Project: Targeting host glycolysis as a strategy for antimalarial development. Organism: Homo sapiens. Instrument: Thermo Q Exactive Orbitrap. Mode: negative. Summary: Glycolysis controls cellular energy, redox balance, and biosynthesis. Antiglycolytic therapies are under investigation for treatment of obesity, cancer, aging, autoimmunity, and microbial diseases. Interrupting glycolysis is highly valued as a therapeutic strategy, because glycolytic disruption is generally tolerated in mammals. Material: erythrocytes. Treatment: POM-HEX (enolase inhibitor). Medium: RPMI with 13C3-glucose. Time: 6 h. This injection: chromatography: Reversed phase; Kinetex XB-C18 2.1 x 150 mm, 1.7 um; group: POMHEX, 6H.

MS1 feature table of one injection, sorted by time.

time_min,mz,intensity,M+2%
0.08,143.081,6.2e3,-
0.09,275.965,8.1e3,-
0.12,208.072,6.2e3,-
0.13,151.061,7.8e3,-
0.16,173.055,7.3e3,-
0.17,125.023,6.5e3,-
0.17,195.076,6.2e3,-
0.20,211.133,6.7e3,-
0.20,167.081,6.1e3,-
0.21,143.020,8.1e3,-
0.21,130.094,6.1e3,-
0.21,193.061,5.7e3,-
0.22,157.010,7.6e3,-
0.22,235.961,7.3e3,-
0.22,191.073,7.2e3,-
0.22,250.144,6.9e3,-
0.22,242.220,6.0e3,-
0.24,61.988,7.2e3,-
0.25,275.965,7.1e3,-
0.25,221.060,5.7e3,-
0.26,159.065,7.5e3,-
0.26,393.962,7.5e3,-
0.30,183.003,8.1e3,-
0.30,101.006,6.7e3,-
0.30,165.029,6.5e3,-
0.30,75.034,6.0e3,-
0.33,115.021,7.6e3,-
0.33,164.034,6.4e3,-
0.33,112.980,5.8e3,-
0.33,63.991,5.6e3,-
0.34,161.063,7.7e3,-
0.34,143.081,6.8e3,-
0.36,219.174,8.6e3,-
0.36,83.026,7.4e3,-
0.37,61.988,7.3e3,-
0.37,148.039,6.1e3,-
0.38,205.072,6.9e3,-
0.38,99.055,6.2e3,-
0.40,434.265,6.4e3,-
0.41,123.044,8.0e3,-
0.41,225.087,7.3e3,-
0.41,207.967,7.1e3,-
0.41,181.071,6.3e3,-
0.41,209.067,6.0e3,-
0.42,193.061,6.3e3,-
0.44,218.958,6.9e3,-
0.44,115.001,6.8e3,-
0.44,183.040,6.1e3,-
0.45,124.002,7.0e3,-
0.45,74.031,6.1e3,-
0.46,172.957,8.2e3,-
0.46,142.013,7.7e3,-
0.46,173.045,7.6e3,-
0.46,107.016,6.6e3,-
0.48,86.000,7.7e3,-
0.49,171.065,8.1e3,-
0.49,393.962,7.4e3,-
0.49,184.035,5.8e3,-
0.50,121.050,7.3e3,-
0.50,180.049,6.1e3,-
0.50,108.055,5.5e3,-
0.52,111.007,7.9e3,-
0.52,138.037,6.8e3,-
0.53,129.065,7.0e3,-
0.53,168.076,6.2e3,-
0.54,109.022,7.5e3,-
0.56,173.081,8.2e3,-
0.56,152.967,7.5e3,-
0.56,197.092,6.4e3,-
0.57,109.998,7.8e3,-
0.57,94.039,6.7e3,-
0.58,183.003,7.5e3,-
0.58,235.961,6.8e3,-
0.58,154.995,6.6e3,-
0.58,103.029,6.1e3,-
0.58,106.979,6.0e3,-
0.60,82.015,5.8e3,-
0.62,123.030,8.1e3,-
0.62,202.025,6.8e3,-
0.62,186.051,6.3e3,-
0.62,61.988,5.8e3,-
0.64,127.997,8.3e3,-
0.64,434.265,7.8e3,-
0.64,172.097,6.9e3,-
0.64,141.054,6.8e3,-
0.64,140.081,6.2e3,-
0.65,155.106,8.5e3,-
0.65,142.013,7.0e3,-
0.65,260.103,6.3e3,-
0.66,77.011,5.8e3,-
0.68,143.990,8.1e3,-
0.68,143.081,7.4e3,-
0.69,143.008,7.1e3,-
0.69,168.065,5.4e3,-
0.70,157.010,8.3e3,-
0.70,264.952,6.9e3,-
0.70,264.160,6.8e3,-
0.70,275.965,5.4e3,-
0.71,225.063,6.4e3,-
0.73,172.957,8.3e3,-
0.73,219.098,8.1e3,-
0.73,152.967,7.6e3,-
0.73,159.065,6.7e3,-
0.73,195.076,6.6e3,-
0.73,201.112,6.6e3,-
0.74,185.081,8.2e3,-
0.74,115.021,8.1e3,-
0.74,144.040,7.2e3,-
0.74,207.967,6.4e3,-
0.75,219.077,7.5e3,-
0.75,111.007,6.3e3,-
0.75,115.001,5.8e3,-
0.77,211.133,8.3e3,-
0.78,393.962,7.3e3,-
0.78,123.038,7.2e3,-
0.78,173.055,6.4e3,-
0.79,108.055,5.9e3,-
0.81,134.023,8.1e3,-
0.81,250.144,7.8e3,-
0.81,185.056,7.5e3,-
0.81,143.020,6.4e3,-
0.82,125.070,7.7e3,-
0.82,175.995,7.6e3,-
0.82,151.061,7.6e3,-
0.82,207.105,7.6e3,-
0.82,209.056,7.2e3,-
0.82,318.974,6.6e3,-
0.82,197.092,6.0e3,-
0.82,192.077,5.6e3,-
0.83,125.927,8.6e3,-
0.83,102.062,8.3e3,-
0.83,434.265,8.0e3,-
0.83,173.081,7.7e3,-
0.83,113.053,7.6e3,-
0.83,183.003,7.5e3,-
0.83,141.010,6.6e3,-
0.83,181.035,6.3e3,-
0.83,171.065,6.3e3,-
0.83,183.040,6.2e3,-
0.83,193.061,6.1e3,-
0.83,142.061,5.6e3,-
0.85,123.044,6.9e3,-
0.85,61.988,6.8e3,-
0.85,184.060,6.7e3,-
0.85,164.070,6.5e3,-
0.85,148.039,5.3e3,-
0.86,202.025,8.4e3,-
0.86,88.010,6.2e3,-
0.86,211.071,5.4e3,-
0.87,428.873,6.5e3,-
0.87,219.006,6.4e3,-
0.89,88.047,8.4e3,-
0.90,115.029,7.3e3,-
0.90,80.000,6.5e3,-
0.90,143.008,5.2e3,-
0.91,130.094,6.8e3,-
0.94,103.029,6.3e3,-
0.94,138.037,5.3e3,-
0.94,167.081,5.2e3,-
0.95,125.927,7.2e3,-
0.95,61.988,6.9e3,-
0.95,106.917,6.9e3,-
0.96,188.971,8.1e3,-
0.96,125.023,8.0e3,-
0.96,109.022,6.2e3,-
0.98,144.040,7.9e3,-
0.98,121.050,6.5e3,-
0.98,201.112,6.4e3,-
0.98,149.023,6.2e3,-
0.98,318.973,6.1e3,-
0.99,118.931,8.0e3,-
0.99,106.979,7.6e3,-
0.99,172.097,6.7e3,-
1.02,187.071,8.0e3,-
1.02,73.039,6.9e3,-
1.02,74.031,6.3e3,-
1.02,101.005,5.6e3,-
1.04,162.099,6.9e3,-
1.04,191.073,6.6e3,-
1.04,124.002,5.9e3,-
1.07,169.122,7.6e3,-
1.07,69.009,6.1e3,-
1.51,254.947,8.2e3,-
1.53,175.017,7.7e3,-
1.59,213.925,8.0e3,-
1.60,240.135,8.0e3,-
1.60,158.056,7.5e3,-
1.62,74.031,7.9e3,-
1.63,165.074,8.6e3,-
1.63,150.946,8.2e3,-
1.64,199.133,8.7e3,-
1.64,115.002,8.4e3,-
1.68,189.978,8.4e3,-
1.70,151.951,6.9e3,-
1.71,88.047,6.4e3,-
1.72,426.022,8.4e3,-
1.72,137.053,7.8e3,-
1.72,228.204,6.7e3,-
1.75,244.130,7.7e3,-
1.75,143.914,6.9e3,-
